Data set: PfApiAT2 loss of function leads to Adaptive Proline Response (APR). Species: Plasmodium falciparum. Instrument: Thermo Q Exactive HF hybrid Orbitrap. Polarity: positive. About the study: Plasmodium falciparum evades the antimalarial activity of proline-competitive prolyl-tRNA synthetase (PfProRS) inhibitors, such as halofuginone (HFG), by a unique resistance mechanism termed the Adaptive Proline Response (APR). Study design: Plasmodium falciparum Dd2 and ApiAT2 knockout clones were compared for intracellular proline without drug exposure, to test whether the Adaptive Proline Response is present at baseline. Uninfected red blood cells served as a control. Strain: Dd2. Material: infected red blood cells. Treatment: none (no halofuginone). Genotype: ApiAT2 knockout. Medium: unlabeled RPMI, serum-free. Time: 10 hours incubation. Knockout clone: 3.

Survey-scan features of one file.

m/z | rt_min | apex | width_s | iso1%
798.208 | 14.24 | 6.9e5 | 1 | -
722.429 | 14.24 | 3.5e5 | 4 | -
796.161 | 14.25 | 2.8e5 | 3 | -
757.652 | 14.26 | 4.1e5 | 1 | -
719.237 | 14.26 | 3.4e5 | 2 | -
658.697 | 14.26 | 3.1e5 | 2 | -
687.818 | 14.26 | 2.9e5 | 4 | -
758.400 | 14.27 | 4.8e5 | 3 | -
214.081 | 14.28 | 3.1e5 | 5 | -
794.843 | 14.29 | 2.7e5 | 2 | -
796.893 | 14.30 | 6.1e5 | 2 | 30
721.477 | 14.31 | 4.5e5 | 5 | -
186.213 | 14.32 | 2.5e5 | 7 | -
796.894 | 14.32 | 4.3e5 | 2 | -
798.262 | 14.32 | 3.0e5 | 3 | 53
721.048 | 14.34 | 4.1e5 | 1 | 38
757.054 | 14.34 | 3.0e5 | 2 | -
721.143 | 14.35 | 5.5e5 | 1 | -
214.081 | 14.35 | 3.0e5 | 2 | -
722.380 | 14.35 | 2.5e5 | 3 | -
755.047 | 14.35 | 2.6e5 | 5 | -
757.550 | 14.36 | 2.9e5 | 4 | -
721.428 | 14.36 | 3.8e5 | 1 | -
688.593 | 14.37 | 3.4e5 | 1 | -
797.315 | 14.38 | 3.9e5 | 1 | 52
141.958 | 14.38 | 9.2e5 | 38 | -
758.350 | 14.40 | 4.1e5 | 2 | -
214.079 | 14.42 | 3.3e5 | 25 | -
186.213 | 14.42 | 3.0e5 | 5 | -
797.420 | 14.42 | 3.0e5 | 1 | -
757.099 | 14.43 | 3.2e5 | 3 | -
757.398 | 14.45 | 4.1e5 | 3 | 49
797.210 | 14.46 | 4.3e5 | 2 | -
102.128 | 14.46 | 9.0e5 | 16 | 8
721.191 | 14.46 | 4.6e5 | 4 | -
721.286 | 14.46 | 3.9e5 | 2 | -
186.213 | 14.46 | 2.7e5 | 5 | -
772.502 | 14.47 | 3.3e5 | 2 | -
797.368 | 14.47 | 3.0e5 | 4 | -
797.053 | 14.47 | 5.3e5 | 2 | 30
214.098 | 14.49 | 3.2e5 | 39 | -
796.895 | 14.49 | 2.7e5 | 1 | -
215.088 | 14.49 | 2.6e5 | 15 | -
797.264 | 14.50 | 4.4e5 | 3 | -
735.766 | 14.51 | 2.7e5 | 2 | -
102.128 | 14.51 | 7.7e5 | 2 | -
702.322 | 14.52 | 2.6e5 | 1 | -
772.603 | 14.54 | 2.9e5 | 2 | -
735.910 | 14.55 | 3.2e5 | 1 | -
102.128 | 14.56 | 8.8e5 | 4 | -
186.213 | 14.56 | 2.7e5 | 6 | -
735.764 | 14.57 | 3.6e5 | 3 | -
186.230 | 14.57 | 2.8e5 | 23 | -
702.459 | 14.58 | 3.2e5 | 3 | -
797.156 | 14.59 | 3.0e5 | 2 | 49
735.718 | 14.59 | 2.6e5 | 3 | -
772.655 | 14.60 | 4.4e5 | 1 | -
757.151 | 14.60 | 2.6e5 | 2 | -
772.453 | 14.61 | 2.6e5 | 4 | -
102.128 | 14.61 | 8.5e5 | 2 | -
796.947 | 14.61 | 3.0e5 | 3 | -
797.002 | 14.62 | 3.1e5 | 2 | -
141.958 | 14.63 | 9.9e5 | 13 | -
102.128 | 14.63 | 9.4e5 | 2 | -
186.213 | 14.63 | 3.1e5 | 8 | -
214.080 | 14.63 | 3.1e5 | 9 | -
772.553 | 14.65 | 5.0e5 | 2 | -
735.814 | 14.65 | 3.1e5 | 2 | -
772.503 | 14.65 | 3.3e5 | 7 | -
757.450 | 14.68 | 2.7e5 | 2 | -
772.553 | 14.69 | 3.7e5 | 5 | -
772.753 | 14.69 | 3.2e5 | 2 | -
186.213 | 14.69 | 3.4e5 | 4 | -
772.704 | 14.70 | 4.2e5 | 2 | -
72.081 | 14.70 | 3.0e5 | 27 | -
772.653 | 14.70 | 2.9e5 | 2 | -
736.005 | 14.70 | 2.9e5 | 2 | -
772.302 | 14.70 | 3.1e5 | 1 | -
735.909 | 14.71 | 3.0e5 | 2 | -
735.861 | 14.72 | 3.3e5 | 2 | 25
797.055 | 14.72 | 3.4e5 | 1 | -
735.718 | 14.73 | 3.2e5 | 2 | -
129.139 | 14.74 | 6.6e5 | 23 | -
102.128 | 14.75 | 1.1e6 | 5 | -
214.079 | 14.75 | 3.6e5 | 14 | -
772.602 | 14.75 | 3.5e5 | 3 | -
721.334 | 14.75 | 3.0e5 | 3 | -
72.081 | 14.76 | 3.1e5 | 3 | -
736.005 | 14.76 | 3.0e5 | 2 | -
757.198 | 14.77 | 3.2e5 | 1 | -
797.103 | 14.78 | 2.7e5 | 2 | -
141.958 | 14.79 | 1.1e6 | 7 | 4
118.086 | 14.79 | 6.2e5 | 31 | -
75.100 | 14.80 | 6.5e5 | 2 | -
186.213 | 14.80 | 4.2e5 | 11 | -
797.157 | 14.80 | 4.0e5 | 1 | -
757.400 | 14.82 | 3.1e5 | 1 | -
797.104 | 14.82 | 2.8e5 | 2 | -
72.081 | 14.83 | 4.0e5 | 3 | -
757.300 | 14.83 | 3.5e5 | 3 | -
